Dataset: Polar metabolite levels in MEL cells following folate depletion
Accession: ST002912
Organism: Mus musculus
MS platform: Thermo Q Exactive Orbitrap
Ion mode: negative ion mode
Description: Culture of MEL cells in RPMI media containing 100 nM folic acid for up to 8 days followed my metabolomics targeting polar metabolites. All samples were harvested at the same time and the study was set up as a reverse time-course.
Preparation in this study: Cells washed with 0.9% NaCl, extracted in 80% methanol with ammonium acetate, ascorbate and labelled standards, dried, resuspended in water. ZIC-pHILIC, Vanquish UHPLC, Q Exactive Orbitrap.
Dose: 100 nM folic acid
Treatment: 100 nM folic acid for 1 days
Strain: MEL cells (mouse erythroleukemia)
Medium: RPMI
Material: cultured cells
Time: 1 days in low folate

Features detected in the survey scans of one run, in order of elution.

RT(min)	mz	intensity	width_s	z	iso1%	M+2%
6.72	100.012	9.1e4	15	-	-	-
6.72	117.005	5.3e4	48	-	-	-
6.72	137.004	4.1e4	29	-	-	-
6.72	386.035	3.3e4	24	-	-	-
6.72	168.051	2.7e4	7	-	-	-
6.74	132.982	3.9e5	22	-	-	-
6.74	381.080	4.1e4	25	-	-	-
6.74	173.002	3.7e4	22	-	-	-
6.77	89.048	1.0e5	10	-	-	-
6.77	124.041	4.5e4	31	-	-	-
6.77	337.042	3.8e4	36	-	-	-
6.77	145.051	3.7e4	41	-	-	-
6.77	99.020	3.6e4	26	-	-	-
6.77	503.197	3.2e4	19	-	-	-
6.77	221.067	3.1e4	20	-	-	-
6.77	325.019	3.0e4	18	-	-	-
6.77	99.045	3.0e4	20	-	-	-
6.79	150.042	1.4e5	7	-	-	-
6.79	196.986	3.7e4	17	-	-	-
6.79	340.205	2.9e4	20	-	-	-
6.82	135.030	3.8e5	13	-	-	-
6.82	189.041	5.3e4	9	-	-	-
6.82	113.000	4.7e4	41	-	-	-
6.82	86.025	4.2e4	15	-	-	-
6.82	239.130	3.4e4	13	-	-	-
6.82	279.162	3.3e4	13	-	-	-
6.82	131.026	3.0e4	7	-	-	-
6.84	233.019	4.6e4	12	-	-	-
6.84	131.035	3.1e4	12	-	-	-
6.84	211.135	2.8e4	13	-	-	-
6.86	178.044	8.6e4	83	-	-	-
6.86	176.029	3.2e4	9	-	-	-
6.86	127.052	3.0e4	19	-	-	-
6.86	143.035	2.9e4	20	-	-	-
6.89	159.015	8.5e4	24	-	-	-
6.89	129.015	7.5e4	12	-	-	-
6.89	114.981	7.3e4	47	-	-	-
6.89	354.961	5.0e4	17	-	-	-
6.89	129.026	3.7e4	7	-	-	-
6.89	459.328	3.6e4	24	-	-	-
